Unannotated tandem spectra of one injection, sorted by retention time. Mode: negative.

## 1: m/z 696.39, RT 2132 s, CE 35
608.43 19
652.40 100

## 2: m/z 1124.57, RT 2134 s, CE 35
719.47 4
970.01 5
978.99 31
1088.63 8
1106.54 100

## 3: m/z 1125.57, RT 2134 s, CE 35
719.41 3
970.22 10
979.26 73
980.07 4
1088.57 8
1089.59 3
1102.83 2
1106.49 100
1107.55 25

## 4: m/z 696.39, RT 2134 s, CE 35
608.51 20
652.41 100

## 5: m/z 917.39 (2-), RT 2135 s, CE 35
290.11 3
750.13 8
763.26 5
772.20 100
773.05 6
887.10 4
895.63 7
1253.68 4
1544.59 16
1545.64 11

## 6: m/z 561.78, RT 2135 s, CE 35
368.20 5
386.36 4
544.20 5
553.03 100

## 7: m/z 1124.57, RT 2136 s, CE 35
719.46 4
969.97 4
979.04 26
1088.61 9
1106.53 100

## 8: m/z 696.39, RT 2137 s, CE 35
608.50 20
652.42 100

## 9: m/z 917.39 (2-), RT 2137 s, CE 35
290.21 5
749.88 7
750.58 12
771.95 100
772.56 71
785.19 6
886.69 8
895.69 11
1544.64 24
1545.63 18

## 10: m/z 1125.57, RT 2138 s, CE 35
719.46 5
720.53 3
970.32 9
971.12 4
979.38 54
980.20 7
1088.57 8
1089.55 5
1106.52 100
1107.50 59

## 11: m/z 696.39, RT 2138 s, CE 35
608.50 17
609.52 9
652.46 100
653.38 53

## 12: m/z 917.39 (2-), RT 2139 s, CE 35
750.19 15
771.91 100
772.51 92
785.16 7
886.71 9
895.41 9
908.64 7
1544.60 26
1545.60 20
1546.74 5

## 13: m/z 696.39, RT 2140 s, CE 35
608.49 18
609.56 7
652.42 100
653.44 39

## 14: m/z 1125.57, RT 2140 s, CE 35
719.43 6
970.42 9
971.02 4
979.39 40
980.05 15
1088.54 11
1089.72 7
1106.58 100
1107.60 69

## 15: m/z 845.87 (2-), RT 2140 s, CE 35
665.93 17
674.91 40
683.98 14
695.88 26
704.99 17
728.85 13
737.90 51
746.97 70
755.99 23
827.99 100

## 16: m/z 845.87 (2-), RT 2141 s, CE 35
675.06 45
683.89 18
696.13 25
729.07 13
737.85 37
738.50 22
747.13 72
755.75 14
824.55 18
828.11 100

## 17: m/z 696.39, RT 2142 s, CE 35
608.49 17
609.42 8
652.42 100
653.39 38

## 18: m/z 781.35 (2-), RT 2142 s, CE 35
610.27 20
619.53 10
631.36 16
640.29 6
664.55 11
673.51 49
682.44 69
691.42 11
714.99 13
763.54 100

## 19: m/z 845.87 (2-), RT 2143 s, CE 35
665.94 15
674.86 36
683.93 17
695.90 21
704.87 10
728.94 12
737.90 65
746.95 82
756.00 24
827.89 100

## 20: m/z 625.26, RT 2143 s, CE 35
369.28 2
497.37 7
509.45 3
527.34 100

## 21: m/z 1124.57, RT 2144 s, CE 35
719.54 7
970.37 6
971.14 3
979.43 31
980.12 9
1088.46 8
1089.63 10
1106.55 100
1107.59 71

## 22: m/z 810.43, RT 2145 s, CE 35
722.51 31
766.43 100

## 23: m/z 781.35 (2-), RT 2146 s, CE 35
610.35 29
619.48 11
631.44 23
673.41 55
682.42 80
691.45 20
714.93 11
763.42 100
764.04 26
1221.54 9

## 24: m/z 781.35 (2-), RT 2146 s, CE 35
601.61 9
610.61 31
631.38 19
664.65 13
673.66 57
682.61 100
691.41 15
715.23 16
763.40 71
764.01 71

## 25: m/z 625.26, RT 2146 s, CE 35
497.26 6
527.33 100
607.40 2

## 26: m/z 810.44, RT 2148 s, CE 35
722.46 33
749.40 3
766.47 100

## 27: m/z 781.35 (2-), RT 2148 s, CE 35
610.39 16
625.01 6
631.44 14
664.57 7
673.45 36
682.43 66
691.41 12
714.96 7
723.89 6
763.52 100

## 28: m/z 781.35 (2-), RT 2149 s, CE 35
610.60 16
619.39 8
625.09 10
631.57 13
664.75 10
673.63 41
682.64 73
691.43 12
715.08 15
763.71 100

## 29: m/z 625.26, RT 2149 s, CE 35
497.38 5
509.33 2
527.41 100

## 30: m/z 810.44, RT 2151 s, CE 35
722.44 32
766.46 100
793.31 3

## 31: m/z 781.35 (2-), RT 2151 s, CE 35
610.49 26
619.77 16
631.70 19
664.57 8
673.60 54
682.59 85
691.42 19
715.11 16
763.57 100
764.39 8

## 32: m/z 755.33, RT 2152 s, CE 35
300.23 27
422.16 14
471.37 35
533.25 11
550.35 35
551.25 48
568.40 100
719.53 11
737.41 54
738.48 37

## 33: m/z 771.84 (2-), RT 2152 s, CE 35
290.25 6
604.41 14
626.41 5
740.93 9
750.08 100
870.47 10
1209.48 12
1210.58 6
1253.61 16
1254.66 9

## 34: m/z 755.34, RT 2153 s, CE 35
300.19 33
308.13 17
316.16 17
471.27 31
533.30 17
550.29 24
551.33 30
568.34 100
737.33 78
738.39 58

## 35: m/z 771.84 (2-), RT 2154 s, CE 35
604.57 12
626.43 8
740.85 6
750.08 100
757.21 7
826.61 5
870.52 10
1209.56 8
1253.50 15
1254.51 5

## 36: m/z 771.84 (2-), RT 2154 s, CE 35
290.15 6
604.67 14
626.43 5
741.14 12
750.16 100
750.99 9
870.60 10
1209.54 6
1253.55 15
1254.60 5

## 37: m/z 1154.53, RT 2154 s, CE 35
701.46 25
830.40 66
920.38 17
944.41 39
977.52 17
1007.47 16
1025.46 100
1106.56 20
1124.66 27
1136.46 76

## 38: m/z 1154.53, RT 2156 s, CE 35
701.43 23
830.48 73
920.45 19
944.45 37
977.44 13
1007.50 18
1025.51 100
1106.60 13
1124.57 28
1136.49 65

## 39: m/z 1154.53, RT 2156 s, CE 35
830.36 79
831.39 22
920.57 20
944.47 40
977.48 19
1025.56 100
1026.60 37
1124.51 23
1136.56 69
1137.52 34

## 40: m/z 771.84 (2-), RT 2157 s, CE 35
290.17 4
604.37 13
673.35 4
741.12 13
750.09 100
826.52 5
870.62 10
1209.70 5
1253.51 17
1254.57 11

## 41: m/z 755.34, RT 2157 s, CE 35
300.17 24
422.21 31
471.34 27
533.44 19
550.34 27
551.32 31
568.30 100
657.44 16
737.48 81
738.42 33

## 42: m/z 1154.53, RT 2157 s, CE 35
830.48 26
831.44 66
921.55 18
945.59 42
1026.52 100
1027.52 27
1107.52 19
1125.47 30
1137.54 77
1138.47 32

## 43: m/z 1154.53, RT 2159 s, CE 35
701.39 19
830.47 69
920.48 14
944.45 35
977.51 14
1007.48 18
1025.48 100
1106.47 15
1124.58 23
1136.52 55

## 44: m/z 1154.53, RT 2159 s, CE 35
701.43 21
830.43 84
831.48 19
920.48 20
944.49 42
1025.52 100
1026.61 35
1124.52 25
1136.54 68
1137.49 36

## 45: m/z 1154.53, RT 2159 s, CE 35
830.51 35
831.45 57
921.55 17
945.45 38
978.55 15
1026.56 100
1027.53 24
1125.65 19
1137.54 61
1138.53 29

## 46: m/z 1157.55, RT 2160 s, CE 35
831.47 44
832.39 78
946.47 44
995.50 68
1009.57 31
1026.92 33
1027.57 100
1126.50 31
1138.46 88
1139.52 75

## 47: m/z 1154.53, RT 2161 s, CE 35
701.35 20
830.41 84
920.49 20
944.45 47
1007.48 18
1025.50 100
1026.61 36
1124.53 27
1136.51 62
1137.47 31

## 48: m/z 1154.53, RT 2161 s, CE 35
830.51 40
831.45 65
945.48 39
1008.49 23
1026.52 100
1027.53 36
1107.55 20
1125.64 31
1137.52 68
1138.51 37

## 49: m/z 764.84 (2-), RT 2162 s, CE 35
665.89 39
674.85 100
675.54 11
683.91 55
695.91 23
701.92 12
704.94 13
710.90 29
737.88 13
747.04 85

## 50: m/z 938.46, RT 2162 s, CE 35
596.35 19
608.47 13
614.49 21
647.51 8
659.31 9
793.06 22
823.51 11
902.36 8
920.45 100
921.30 9

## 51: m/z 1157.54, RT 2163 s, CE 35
831.66 36
832.44 34
946.45 39
995.56 20
1026.46 20
1027.54 100
1028.58 28
1126.49 23
1138.56 71
1139.52 35

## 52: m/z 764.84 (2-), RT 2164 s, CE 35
665.88 32
674.91 100
683.94 48
695.98 18
702.08 8
710.93 16
720.00 11
737.90 13
746.90 82
747.57 10

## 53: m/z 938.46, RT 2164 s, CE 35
596.30 25
608.54 12
614.47 31
793.07 15
806.36 9
823.62 13
890.37 12
902.52 9
920.43 100
921.45 9

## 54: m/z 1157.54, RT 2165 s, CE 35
831.52 36
832.43 45
946.53 30
1009.51 21
1026.35 18
1027.47 100
1028.59 19
1126.53 27
1138.52 86
1139.53 27

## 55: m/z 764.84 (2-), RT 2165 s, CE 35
666.07 28
675.11 100
684.05 45
696.12 14
702.02 8
704.99 10
711.12 12
720.06 6
737.92 7
747.10 79

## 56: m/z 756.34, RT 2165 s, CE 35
300.28 19
422.11 16
471.34 15
550.25 15
551.29 30
568.33 50
569.40 26
737.33 35
738.36 100
739.50 10

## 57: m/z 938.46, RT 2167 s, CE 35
596.35 32
608.48 18
614.40 36
647.37 10
728.48 10
793.10 11
823.55 18
890.32 12
902.48 14
920.50 100

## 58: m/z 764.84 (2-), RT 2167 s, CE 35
665.89 32
674.91 100
683.96 49
695.94 15
701.98 7
704.97 6
710.86 16
719.98 8
737.97 7
746.88 75

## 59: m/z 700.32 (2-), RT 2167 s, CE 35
553.08 8
601.41 25
610.49 100
619.46 31
622.55 7
631.38 15
637.53 15
646.43 30
655.46 10
682.56 71

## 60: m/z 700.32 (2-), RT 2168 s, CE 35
553.03 12
601.63 24
610.55 100
619.58 35
631.55 13
634.10 12
638.06 8
646.59 33
655.59 12
682.65 67

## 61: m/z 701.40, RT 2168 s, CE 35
601.71 21
610.65 100
611.44 13
619.62 36
631.66 13
646.40 17
647.00 17
682.61 54
683.48 19
691.49 15

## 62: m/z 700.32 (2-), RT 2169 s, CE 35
552.98 11
601.47 29
610.45 100
619.53 40
631.54 14
633.87 10
637.55 15
646.43 28
647.04 8
682.51 74

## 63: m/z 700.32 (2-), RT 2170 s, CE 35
553.10 11
601.60 24
610.61 100
619.61 39
631.66 12
633.98 7
637.66 13
646.59 28
682.68 60
683.47 7

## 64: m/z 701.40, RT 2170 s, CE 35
601.73 24
610.67 100
611.49 14
619.67 44
631.64 17
637.64 11
646.64 33
682.66 59
683.50 18
691.43 18

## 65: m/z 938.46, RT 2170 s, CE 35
596.35 22
597.33 14
608.43 9
614.34 38
615.44 18
793.47 17
823.46 11
824.58 10
920.47 63
921.48 100

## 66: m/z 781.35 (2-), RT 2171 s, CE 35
601.58 12
610.42 24
619.50 9
631.47 21
673.43 42
674.06 10
682.39 71
691.56 24
714.97 20
763.62 100

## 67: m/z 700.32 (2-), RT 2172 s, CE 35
552.97 13
601.50 23
610.53 100
619.44 35
631.46 18
634.07 10
637.60 16
646.43 29
682.37 46
683.09 24

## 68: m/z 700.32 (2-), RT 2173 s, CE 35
553.12 7
601.63 17
610.57 100
619.56 34
631.55 16
634.07 8
637.65 12
646.61 33
655.55 8
682.62 56

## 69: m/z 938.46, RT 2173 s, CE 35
596.37 23
597.34 14
608.39 14
614.34 42
615.48 19
647.40 12
793.69 17
823.46 10
920.48 100
921.46 84

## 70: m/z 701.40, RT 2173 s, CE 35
553.10 10
601.67 23
610.62 100
611.43 14
619.63 52
631.54 15
646.65 32
682.71 62
683.48 15
691.44 16

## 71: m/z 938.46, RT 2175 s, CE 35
596.38 29
597.44 19
608.37 14
614.39 42
615.36 22
793.47 43
806.39 13
891.52 13
920.59 100
921.49 89

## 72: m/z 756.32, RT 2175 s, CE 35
533.16 2
551.24 5
738.30 100

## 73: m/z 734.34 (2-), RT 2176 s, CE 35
553.08 4
592.87 2
601.74 6
610.39 4
707.63 4
716.52 100
725.52 8
1106.62 3
1204.46 2

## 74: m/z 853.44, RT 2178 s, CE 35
384.32 9
468.39 100
512.32 4
611.39 12
640.42 15
707.48 6
739.45 7
818.48 4
835.49 81
836.50 28

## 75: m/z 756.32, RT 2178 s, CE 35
551.38 5
568.31 3
738.38 100

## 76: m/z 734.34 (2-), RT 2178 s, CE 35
552.93 3
601.86 5
707.39 2
716.51 100
725.37 7
1106.74 2
1204.58 3

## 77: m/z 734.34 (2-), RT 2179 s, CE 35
593.09 3
602.05 7
707.34 2
708.04 3
716.66 100
717.51 5
725.58 22
1106.63 2

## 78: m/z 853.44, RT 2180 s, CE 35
355.28 5
384.29 4
468.39 100
611.52 9
640.42 16
707.55 8
739.51 6
818.37 3
835.44 83
836.55 24

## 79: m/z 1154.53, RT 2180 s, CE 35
701.42 20
830.46 88
920.48 27
944.50 34
977.42 19
1007.53 19
1025.49 100
1106.44 22
1124.54 25
1136.50 68

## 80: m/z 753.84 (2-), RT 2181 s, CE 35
527.33 10
576.90 10
598.87 26
614.92 27
698.99 10
714.99 9
720.97 39
731.92 14
737.02 100
794.45 11

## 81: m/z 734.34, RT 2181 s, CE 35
601.97 7
716.53 100
719.40 2
725.45 10

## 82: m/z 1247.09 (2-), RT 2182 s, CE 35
1066.62 3
1085.31 32
1097.70 3
1106.28 11
1121.02 3
1127.31 13
1148.28 23
1157.32 100
1166.16 14
1989.27 15

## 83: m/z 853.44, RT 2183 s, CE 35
384.27 8
468.33 100
512.35 4
611.52 7
640.53 21
707.29 10
739.39 5
818.45 5
835.42 83
836.47 23

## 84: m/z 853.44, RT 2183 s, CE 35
468.35 100
469.35 24
611.36 8
640.49 15
641.48 5
707.44 9
739.49 6
835.46 80
836.50 54
837.56 10

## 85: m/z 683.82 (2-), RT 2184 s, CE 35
552.84 3
593.01 4
601.92 5
657.02 4
666.00 100
674.91 10
1106.49 2

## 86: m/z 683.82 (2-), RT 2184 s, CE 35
553.06 3
593.01 2
601.86 4
602.52 2
656.81 2
666.13 100
666.96 3
674.98 30

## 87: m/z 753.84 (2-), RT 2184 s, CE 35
497.36 16
527.35 53
598.95 37
614.91 28
656.45 56
714.95 14
720.04 14
720.93 35
731.95 15
736.99 100

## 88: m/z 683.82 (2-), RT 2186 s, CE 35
552.84 3
592.99 3
601.97 5
656.96 5
665.98 100
674.88 13
1106.56 3

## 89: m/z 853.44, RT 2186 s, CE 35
384.39 6
468.35 100
469.45 17
611.36 8
640.48 15
707.47 7
810.44 5
835.45 70
836.48 49
837.50 9

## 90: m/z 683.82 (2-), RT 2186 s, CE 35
553.07 3
602.12 6
657.12 4
666.13 100
666.96 3
674.99 26

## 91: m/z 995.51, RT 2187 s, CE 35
850.67 6
863.47 6
880.50 20
929.45 6
947.50 30
959.53 14
960.57 6
965.55 25
977.50 100
978.52 27

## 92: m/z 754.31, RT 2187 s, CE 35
369.33 9
417.37 10
497.34 24
527.28 100
599.02 14
615.01 14
656.43 79
720.90 18
721.64 11
737.07 62

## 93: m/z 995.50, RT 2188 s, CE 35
850.53 9
863.51 6
880.51 20
929.53 6
947.55 33
959.47 16
960.60 6
965.56 24
977.53 100
978.50 31

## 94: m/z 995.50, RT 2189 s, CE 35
880.50 20
947.60 30
948.53 17
959.51 13
960.55 15
965.58 22
966.66 11
977.55 100
978.51 88
979.47 18

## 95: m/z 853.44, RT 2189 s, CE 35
384.27 6
468.35 100
469.35 19
611.39 8
640.40 17
707.45 6
739.56 5
835.46 77
836.49 52
837.52 8

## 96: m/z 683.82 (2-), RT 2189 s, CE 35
552.95 2
593.00 3
601.90 4
656.99 4
666.01 100
674.90 11

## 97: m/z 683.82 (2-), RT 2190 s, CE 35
553.02 3
593.21 2
601.87 3
657.11 3
666.15 100
666.99 3
674.98 27

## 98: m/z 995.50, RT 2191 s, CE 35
850.54 9
863.67 6
880.56 19
929.53 7
947.55 28
959.50 14
960.55 7
965.55 26
977.55 100
978.53 29

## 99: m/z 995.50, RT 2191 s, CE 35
880.56 18
947.56 25
948.53 16
959.44 11
960.52 14
965.54 23
966.53 12
977.55 100
978.52 81
979.60 13

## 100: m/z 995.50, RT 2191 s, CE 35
864.50 7
881.56 16
948.58 24
949.53 11
960.48 12
961.56 9
966.58 23
978.55 100
979.49 54
980.50 7

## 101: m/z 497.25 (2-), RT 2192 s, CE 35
358.36 4
367.42 20
382.35 9
422.01 11
424.87 8
439.98 100
473.52 8
482.56 36
488.36 46
488.97 18

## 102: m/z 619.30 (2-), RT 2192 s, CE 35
543.93 5
552.94 60
592.88 2
601.49 100
610.36 28
719.46 4

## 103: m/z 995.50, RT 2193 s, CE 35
880.56 20
947.54 24
948.50 19
959.48 10
960.48 14
965.59 21
966.56 10
977.55 100
978.48 85
979.57 17

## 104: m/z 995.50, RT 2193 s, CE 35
864.52 7
881.59 15
948.51 27
949.51 12
960.46 13
961.57 10
966.50 22
978.57 100
979.51 56
980.46 8

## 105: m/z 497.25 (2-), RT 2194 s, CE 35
358.19 5
367.42 26
382.36 12
422.01 8
424.87 12
439.84 100
440.49 31
473.27 7
482.49 49
488.50 92

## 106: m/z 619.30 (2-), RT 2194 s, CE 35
543.87 4
552.98 61
592.72 5
601.52 100
610.34 28
719.41 3

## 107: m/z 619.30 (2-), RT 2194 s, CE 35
544.08 3
553.09 55
562.08 2
592.78 2
601.69 100
610.44 65
719.46 3

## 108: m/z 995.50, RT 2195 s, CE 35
864.55 7
881.61 11
948.50 24
949.55 13
960.49 12
961.58 11
966.58 22
978.55 100
979.50 51
980.47 8

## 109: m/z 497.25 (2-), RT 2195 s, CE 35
358.42 4
367.36 26
382.37 8
421.97 10
424.84 7
431.03 3
439.96 100
473.46 8
482.49 36
488.47 73

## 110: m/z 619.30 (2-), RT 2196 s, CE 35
368.29 2
543.88 4
552.95 57
592.80 2
601.49 100
610.36 30
719.45 4

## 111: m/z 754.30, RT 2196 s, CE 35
369.29 13
417.26 9
467.36 5
497.38 30
509.48 4
527.34 100
626.41 6
656.34 88
736.07 2
737.22 4

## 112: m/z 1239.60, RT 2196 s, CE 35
719.54 3
1088.60 6
1106.68 5
1185.53 3
1186.64 13
1203.58 67
1204.62 10
1221.53 100

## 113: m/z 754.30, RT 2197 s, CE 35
256.19 2
369.24 12
417.39 12
467.28 5
497.34 30
509.37 6
527.33 100
626.41 5
656.37 88
736.46 3

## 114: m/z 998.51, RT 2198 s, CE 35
865.49 5
882.60 13
949.50 28
950.55 9
961.52 13
962.52 9
967.51 23
979.52 100
980.51 49
981.52 5

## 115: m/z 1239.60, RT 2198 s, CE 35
1088.54 5
1106.51 5
1124.75 3
1185.55 4
1186.54 13
1203.53 67
1204.62 7
1221.54 100
1222.56 3

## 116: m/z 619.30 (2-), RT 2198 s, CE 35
368.35 2
544.09 5
553.13 81
562.02 3
593.12 4
601.35 69
601.99 91
610.49 100
719.47 3

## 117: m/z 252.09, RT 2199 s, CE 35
87.91 21
118.95 18
146.05 16
162.95 11
180.06 17
208.05 100
234.09 2

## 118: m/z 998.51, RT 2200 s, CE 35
882.57 13
949.48 25
950.57 10
961.49 12
962.53 9
967.52 24
968.67 6
979.54 100
980.51 52
981.52 7

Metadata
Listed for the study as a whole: food metagenome, blank sample
Instrument: LTQ-FT (Thermo Fisher Scientific)
Run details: food: Lactic acid bacteria beverages; organism: food metagenome
Title: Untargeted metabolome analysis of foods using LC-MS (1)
